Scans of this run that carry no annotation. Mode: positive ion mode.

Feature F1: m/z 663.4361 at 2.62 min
LARGE: 495.285 / 551.269 / 552.292 / 607.310 / 608.159 / 608.403. SMALL: 338.196 / 352.022 / 366.147 / 496.264 / 536.679 / 539.742 / 549.337 / 553.161 / 554.093 / 564.647 / 570.016 / 570.930 / 571.956 / 574.225 / 585.147 / 590.147 / 595.178 / 595.469 / 607.610 / 616.047 / 617.904 / 619.022 / 619.372 / 633.695 / 634.738 / 635.835 / 644.054 / 645.059 / 646.099 / 646.749.

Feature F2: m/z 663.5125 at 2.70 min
LARGE: 551.325 / 552.302 / 607.331 / 608.276. SMALL: 334.142 / 341.150 / 381.292 / 437.334 / 478.178 / 495.214 / 496.057 / 496.305 / 497.255 / 498.961 / 501.960 / 513.803 / 534.806 / 545.272 / 550.054 / 570.948 / 581.335 / 585.270 / 600.116 / 605.834 / 615.777 / 616.619 / 617.074 / 618.485 / 627.023 / 629.053 / 639.491 / 645.292 / 646.118 / 647.326 / 653.260 / 656.079.

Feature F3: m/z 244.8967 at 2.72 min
LARGE: 120.157 / 201.101 / 214.944 / 215.179 / 217.138 / 227.091. SMALL: 136.062 / 149.084 / 157.990 / 160.990 / 162.959 / 185.094 / 186.163 / 186.959 / 199.042 / 202.021 / 202.897 / 216.172 / 225.959 / 228.084 / 231.210.

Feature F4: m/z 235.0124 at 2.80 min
LARGE: 130.990 / 141.053 / 142.053 / 146.897 / 149.118 / 156.990 / 159.052 / 173.117 / 174.961 / 176.010 / 191.023 / 202.897 / 205.004 / 206.180 / 215.088 / 216.913 / 220.084. SMALL: 129.021 / 133.021 / 137.147 / 186.991 / 187.182 / 187.958 / 188.966 / 191.986 / 196.989 / 199.049 / 202.116 / 218.078.

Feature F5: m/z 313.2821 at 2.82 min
LARGE: 109.052 / 112.084 / 117.136 / 123.054 / 145.137 / 149.133 / 156.116 / 191.241 / 192.959 / 196.084 / 201.116 / 206.115 / 225.085 / 228.116 / 229.178 / 234.740 / 237.049 / 240.053 / 241.178 / 243.865 / 251.990 / 253.146 / 258.116 / 267.132 / 272.022 / 273.773 / 277.897 / 279.044 / 283.269 / 290.709 / 293.022 / 293.275 / 295.075 / 296.095 / 297.071 / 311.746.

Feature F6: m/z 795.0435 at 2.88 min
LARGE: 530.003 / 547.985. SMALL: 478.056 / 502.042 / 520.028 / 531.014 / 546.030 / 548.362 / 549.010.

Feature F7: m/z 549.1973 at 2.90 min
LARGE: 438.043 / 439.008 / 440.014 / 531.002 / 532.007. SMALL: 413.000 / 488.028 / 502.977 / 505.025 / 505.996 / 519.945 / 521.014 / 530.050 / 533.054.

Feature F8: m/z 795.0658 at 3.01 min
LARGE: 530.011 / 547.999 / 548.961. SMALL: 502.020 / 520.036 / 530.999 / 546.024 / 568.612 / 632.753.

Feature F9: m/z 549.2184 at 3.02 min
LARGE: 437.991 / 439.007 / 440.004 / 531.004 / 532.011. SMALL: 302.954 / 411.025 / 413.002 / 441.004 / 452.075 / 474.651 / 502.048 / 503.070 / 504.982 / 506.058 / 520.098 / 520.956 / 522.047 / 530.055 / 533.020.

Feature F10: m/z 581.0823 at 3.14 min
LARGE: 302.032 / 303.061 / 335.091. SMALL: 272.017 / 333.094 / 334.122 / 479.839 / 485.303 / 494.995 / 524.177 / 529.918 / 533.549 / 534.324 / 538.076 / 546.030 / 548.057 / 548.926 / 562.027 / 564.022.

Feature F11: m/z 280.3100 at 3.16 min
LARGE: 159.046 / 161.055 / 177.035 / 179.062 / 187.041 / 202.040 / 205.043 / 208.048 / 248.027. SMALL: 117.097 / 133.009 / 135.030 / 141.104 / 145.006 / 148.088 / 151.083 / 162.081 / 163.054 / 164.084 / 174.070 / 176.034 / 178.081 / 180.040 / 186.098 / 188.024 / 191.074 / 192.073 / 204.071 / 209.046 / 220.068 / 229.979 / 231.025 / 243.160 / 248.995 / 252.068 / 262.002.

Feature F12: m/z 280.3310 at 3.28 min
LARGE: 176.017 / 177.034 / 186.999 / 201.999 / 205.074 / 208.061 / 220.046 / 261.049 / 263.260. SMALL: 131.085 / 143.990 / 148.079 / 159.038 / 161.065 / 163.056 / 169.031 / 176.164 / 178.990 / 179.945 / 180.158 / 182.084 / 183.980 / 185.062 / 191.967 / 195.019 / 197.204 / 201.136 / 203.026 / 204.131 / 222.031 / 223.986 / 243.166 / 245.189 / 248.069 / 248.970 / 262.082.

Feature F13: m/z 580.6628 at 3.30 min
LARGE: 302.089 / 335.156 / 489.522 / 546.075 / 578.686. SMALL: 164.990 / 238.084 / 261.178 / 265.897 / 268.084 / 292.741 / 300.073 / 301.213 / 329.209 / 333.069 / 452.090 / 483.960 / 487.928 / 488.840 / 499.244 / 503.114 / 516.053 / 521.120 / 533.108 / 536.210 / 549.114 / 552.144 / 554.734 / 557.120 / 558.962 / 560.210 / 561.079 / 561.270 / 561.982 / 563.167 / 563.624.

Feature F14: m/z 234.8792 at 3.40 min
LARGE: 161.059 / 173.004 / 188.984 / 204.970 / 206.062 / 217.046 / 218.084. SMALL: 110.115 / 144.964 / 146.958 / 151.116 / 159.178 / 162.896 / 175.061 / 177.115 / 185.146 / 185.960 / 188.147 / 191.135 / 192.991 / 201.990 / 219.022 / 231.834.

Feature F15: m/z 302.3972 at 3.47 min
LARGE: 271.022 / 272.024 / 283.043. SMALL: 227.011 / 228.082 / 229.076 / 254.050 / 270.019 / 273.047 / 283.993.

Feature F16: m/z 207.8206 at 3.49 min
LARGE: 136.053 / 150.020 / 152.991 / 158.114 / 176.022 / 178.147 / 187.179 / 188.036. SMALL: 173.084 / 190.048 / 196.017.

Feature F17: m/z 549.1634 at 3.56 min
LARGE: 243.054 / 349.084 / 350.959 / 420.101 / 437.982 / 439.015 / 451.895 / 483.492 / 489.048 / 503.960 / 504.911 / 505.203 / 512.060 / 517.590 / 518.115 / 528.570 / 530.073 / 531.029 / 531.944 / 532.777 / 533.045. SMALL: 209.959 / 245.803 / 268.084 / 270.972 / 301.902 / 305.772 / 311.053 / 323.168 / 335.084 / 503.024 / 506.918 / 533.678 / 533.997 / 534.429 / 540.929.

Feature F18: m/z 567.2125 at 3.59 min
LARGE: 240.927 / 287.060 / 288.123 / 344.948 / 417.891 / 457.102 / 492.048 / 506.055 / 507.021 / 507.969 / 509.865 / 531.995 / 536.006 / 537.113 / 539.443 / 548.059 / 549.141 / 549.997 / 550.363 / 550.979. SMALL: 274.959 / 327.084 / 341.054 / 354.274 / 469.022 / 490.054 / 509.303 / 519.735 / 520.058 / 522.181 / 525.709 / 532.647 / 540.197 / 541.676 / 542.428 / 545.031.

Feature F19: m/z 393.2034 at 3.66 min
LARGE: 216.031 / 300.054 / 361.092 / 375.077. SMALL: 301.053 / 333.092 / 343.027 / 362.050.

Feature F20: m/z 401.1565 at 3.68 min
LARGE: 133.079 / 134.115 / 145.047 / 178.035 / 184.116 / 188.968 / 195.198 / 201.034 / 251.127 / 256.094 / 271.177 / 275.335 / 295.119 / 313.042 / 335.962 / 352.064 / 357.114 / 371.871 / 381.997 / 382.181 / 383.106 / 384.114 / 393.298 / 397.898. SMALL: 163.008 / 215.056 / 235.084 / 271.964 / 323.679 / 341.928 / 353.254 / 361.397 / 368.941 / 377.959 / 380.245 / 387.214.

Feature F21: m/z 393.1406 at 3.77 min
LARGE: 148.997 / 268.045 / 269.104 / 300.022 / 306.077 / 361.004 / 375.119 / 376.217. SMALL: 133.160 / 166.948 / 199.109 / 215.994 / 250.995 / 264.079 / 268.318 / 278.953 / 286.023 / 300.960 / 301.209 / 323.223 / 328.903 / 331.940 / 333.089 / 335.183 / 336.113 / 346.897 / 357.798 / 359.070 / 362.165 / 363.222 / 365.181 / 368.306 / 370.662 / 374.806 / 375.278 / 375.996.

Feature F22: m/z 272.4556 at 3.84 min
LARGE: 245.000 / 252.998 / 254.087 / 255.180. SMALL: 111.084 / 137.087 / 144.134 / 146.053 / 151.084 / 183.029 / 187.077 / 195.178 / 211.039 / 213.051 / 214.083 / 217.047 / 217.834 / 225.167 / 225.959 / 227.063 / 228.937 / 244.126 / 248.054.

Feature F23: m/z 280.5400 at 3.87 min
LARGE: 161.024 / 187.020 / 202.053 / 204.989 / 208.075. SMALL: 133.025 / 135.114 / 141.062 / 143.056 / 145.107 / 148.013 / 159.065 / 162.073 / 163.075 / 169.021 / 176.041 / 177.017 / 178.102 / 179.058 / 180.087 / 186.058 / 188.034 / 192.024 / 202.998 / 206.057 / 209.009 / 220.035 / 221.100 / 231.066 / 234.022 / 243.070 / 248.049 / 249.060 / 261.053 / 262.028 / 263.188.

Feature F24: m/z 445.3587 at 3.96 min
LARGE: 133.097 / 145.064 / 177.036 / 215.118 / 221.105 / 239.094 / 251.091 / 295.149 / 313.094 / 339.071 / 357.156 / 382.147 / 401.228 / 427.133 / 428.187 / 429.168. SMALL: 131.147 / 163.067 / 171.011 / 175.079 / 187.033 / 194.991 / 207.004 / 237.178 / 252.177 / 283.207 / 310.175 / 311.137 / 320.991 / 329.163 / 376.843 / 398.334 / 402.143 / 409.212 / 411.147 / 426.109.

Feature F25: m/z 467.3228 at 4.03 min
LARGE: 211.022 / 228.928 / 246.865 / 283.145 / 290.022 / 305.045 / 318.070 / 326.062 / 329.022 / 333.149 / 336.147 / 361.115 / 379.103 / 383.116 / 385.064 / 389.053 / 404.211 / 420.009 / 421.112 / 421.854 / 426.180 / 430.522 / 430.928 / 435.084 / 439.179 / 440.451 / 442.147 / 444.949 / 446.086 / 447.400 / 448.042 / 448.344 / 448.916 / 450.055 / 451.284 / 452.115.

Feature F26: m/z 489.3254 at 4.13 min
LARGE: 177.052 / 189.020 / 195.084 / 207.045 / 215.074 / 232.941 / 239.116 / 251.133 / 283.230 / 295.183 / 334.087 / 335.041 / 339.112 / 383.121 / 401.163 / 445.195 / 472.119. SMALL: 145.015 / 163.041 / 171.024 / 221.127 / 233.111 / 269.146 / 327.132 / 353.087 / 357.173 / 392.108 / 427.180 / 428.176 / 441.984 / 443.996 / 447.108 / 470.100 / 471.113 / 473.150 / 480.375.

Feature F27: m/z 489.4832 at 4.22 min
LARGE: 171.080 / 177.013 / 214.995 / 216.005 / 220.966 / 239.068 / 239.227 / 283.206 / 295.136 / 339.187 / 369.921 / 383.190 / 400.106 / 401.171 / 421.054 / 428.136 / 429.097 / 431.431 / 442.956 / 444.012 / 445.130 / 446.128 / 452.181 / 461.797 / 469.901 / 470.232 / 470.937 / 471.105 / 471.742 / 472.008 / 472.246 / 473.042 / 473.266 / 474.259 / 479.954 / 484.243.

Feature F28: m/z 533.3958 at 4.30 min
LARGE: 176.943 / 189.057 / 220.953 / 239.054 / 265.039 / 339.172 / 427.247 / 445.256 / 489.221 / 490.200 / 515.155. SMALL: 177.186 / 215.092 / 223.147 / 233.158 / 240.130 / 251.139 / 259.126 / 269.147 / 282.148 / 282.850 / 285.900 / 295.057 / 304.959 / 327.094 / 339.710 / 357.191 / 383.125 / 401.212 / 413.921 / 497.905 / 501.335 / 513.883 / 514.854 / 515.984 / 527.117.

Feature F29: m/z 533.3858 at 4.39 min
LARGE: 177.102 / 189.079 / 214.936 / 239.154 / 257.934 / 283.079 / 319.206 / 326.678 / 339.213 / 340.138 / 357.119 / 383.204 / 397.085 / 409.869 / 445.051 / 457.046 / 467.817 / 471.104 / 472.021 / 474.000 / 477.522 / 489.228 / 491.947 / 495.522 / 497.013 / 503.891 / 506.457 / 507.175 / 509.367 / 514.237 / 515.071 / 515.516 / 516.029 / 516.328 / 517.094 / 522.551.

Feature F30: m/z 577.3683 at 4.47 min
LARGE: 177.069 / 189.055 / 215.106 / 239.184 / 243.084 / 281.053 / 283.115 / 295.155 / 309.155 / 327.108 / 371.158 / 383.142 / 427.023 / 445.266 / 471.149 / 489.234 / 490.120 / 516.046 / 519.258 / 530.013 / 533.045 / 533.318 / 534.190 / 558.053 / 558.267 / 559.237 / 560.036. SMALL: 221.025 / 232.987 / 334.073 / 451.992 / 453.117 / 487.928 / 509.396 / 515.109 / 560.921.

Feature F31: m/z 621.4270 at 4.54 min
LARGE: 177.079 / 215.067 / 219.053 / 232.995 / 239.127 / 251.167 / 283.107 / 294.937 / 319.023 / 327.234 / 383.141 / 401.088 / 427.125 / 445.144 / 471.207 / 489.286 / 490.201 / 497.138 / 515.133 / 530.866 / 533.284 / 566.772 / 576.787 / 577.230 / 584.256 / 601.968 / 603.193 / 607.929 / 613.928. SMALL: 259.104 / 296.116 / 297.241 / 339.197 / 483.116 / 560.460 / 579.931.

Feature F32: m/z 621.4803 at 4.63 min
LARGE: 177.164 / 207.056 / 215.049 / 221.135 / 239.114 / 261.021 / 314.093 / 371.119 / 383.211 / 398.866 / 427.252 / 445.178 / 471.274 / 489.226 / 519.210 / 530.922 / 533.197 / 561.079 / 565.372 / 575.616 / 577.241 / 579.059 / 583.000 / 584.932 / 585.992 / 601.991 / 602.292 / 602.906 / 603.180 / 603.976 / 604.899 / 605.495. SMALL: 522.211 / 578.354 / 584.292 / 596.210.

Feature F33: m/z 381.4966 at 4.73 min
LARGE: 157.090 / 227.132 / 233.083 / 247.124 / 253.077 / 259.084 / 264.999 / 275.158 / 277.098 / 285.112 / 293.141 / 303.143 / 321.143 / 335.179 / 353.159 / 363.142 / 364.153. SMALL: 223.078 / 235.069 / 249.088 / 251.085 / 255.104 / 261.130 / 263.126 / 270.076 / 271.071 / 273.117 / 279.066 / 288.163 / 289.096 / 302.088 / 306.235 / 307.066 / 317.181 / 320.207 / 354.160.

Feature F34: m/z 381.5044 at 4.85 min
LARGE: 157.118 / 231.090 / 233.083 / 245.140 / 255.080 / 259.070 / 273.052 / 275.167 / 277.136 / 285.137 / 286.198 / 289.157 / 293.187 / 294.073 / 302.116 / 303.143 / 304.182 / 317.216 / 318.167 / 320.200 / 321.132 / 334.106 / 335.168 / 336.039 / 339.086 / 345.187 / 352.077 / 353.102 / 363.113 / 364.119. SMALL: 249.097 / 262.197 / 270.167 / 305.167 / 327.122 / 362.095.

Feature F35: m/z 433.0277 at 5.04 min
LARGE: 195.145 / 223.118 / 251.089 / 413.125 / 414.123 / 415.130. SMALL: 167.087 / 196.122 / 224.111 / 252.056 / 396.158 / 397.129 / 398.088 / 416.217.

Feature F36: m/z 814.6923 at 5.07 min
LARGE: 797.388 / 798.331. SMALL: 333.679 / 363.981 / 384.059 / 389.080 / 415.127 / 423.141 / 435.105 / 453.116 / 455.050 / 467.138 / 500.983 / 515.129 / 533.176 / 603.272 / 607.891 / 645.901 / 656.337 / 741.148 / 752.058 / 753.305 / 755.181 / 769.522 / 776.177 / 776.960 / 779.138 / 781.846 / 788.303 / 792.179 / 794.340 / 794.808 / 795.284 / 795.668 / 795.960 / 797.802.

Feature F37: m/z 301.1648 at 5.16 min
LARGE: 217.080 / 231.051 / 240.113 / 241.036 / 258.041 / 259.087 / 281.061 / 283.163 / 284.009. SMALL: 151.009 / 155.990 / 181.979 / 183.178 / 195.135 / 195.928 / 198.085 / 199.075 / 200.115 / 203.054 / 213.262 / 215.123 / 216.036 / 218.072 / 223.135 / 227.069 / 229.028 / 238.022 / 239.117 / 243.115 / 255.114 / 257.143 / 260.112 / 263.088 / 264.084 / 282.052 / 299.110.

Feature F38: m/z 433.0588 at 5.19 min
LARGE: 223.085 / 397.089 / 413.134 / 414.131 / 415.097 / 416.162. SMALL: 187.906 / 195.048 / 243.138 / 251.161 / 256.023 / 259.155 / 273.108 / 277.136 / 281.116 / 285.067 / 297.067 / 299.051 / 311.034 / 314.049 / 315.125 / 318.044 / 338.123 / 342.122 / 369.085 / 372.040 / 373.151 / 379.040 / 387.162 / 394.979 / 395.203 / 396.079 / 401.183 / 410.020 / 417.111 / 423.022.

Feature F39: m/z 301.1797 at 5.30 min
LARGE: 217.097 / 239.147 / 241.057 / 255.079 / 257.082 / 259.026 / 281.109 / 283.078 / 284.125. SMALL: 171.084 / 180.928 / 189.065 / 197.096 / 199.086 / 213.097 / 215.093 / 218.053 / 229.048 / 231.083 / 239.952 / 240.181 / 242.051 / 243.101 / 249.960 / 253.089 / 256.102 / 258.125 / 259.128 / 260.022 / 263.089 / 264.053 / 268.959 / 271.116 / 274.147 / 282.037 / 286.960.

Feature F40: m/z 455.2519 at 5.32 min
LARGE: 435.142 / 437.173 / 438.155. SMALL: 273.107 / 299.141 / 309.067 / 314.077 / 337.038 / 339.071 / 351.096 / 353.107 / 355.115 / 356.112 / 361.107 / 365.062 / 369.045 / 381.100 / 383.741 / 393.096 / 393.973 / 395.109 / 397.015 / 401.068 / 408.232 / 409.068 / 410.191 / 411.061 / 413.076 / 416.068 / 419.166 / 420.144 / 425.064 / 426.175 / 436.049 / 436.290 / 439.101.

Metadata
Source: Fungi
Instrument: amaZon X
Preparation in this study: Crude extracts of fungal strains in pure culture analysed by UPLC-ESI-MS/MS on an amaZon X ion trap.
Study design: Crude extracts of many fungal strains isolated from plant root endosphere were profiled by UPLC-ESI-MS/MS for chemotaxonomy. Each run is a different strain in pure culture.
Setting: root endosphere isolate
Method: UPLC-ESI-MS/MS, amaZon X
Material: crude extract of pure fungal culture
Title: Metabolomics-based chemotaxonomy of root endophytic fungi - UPLC-ESI-MS/MS dataset
Keywords: Endophytes, Fungi
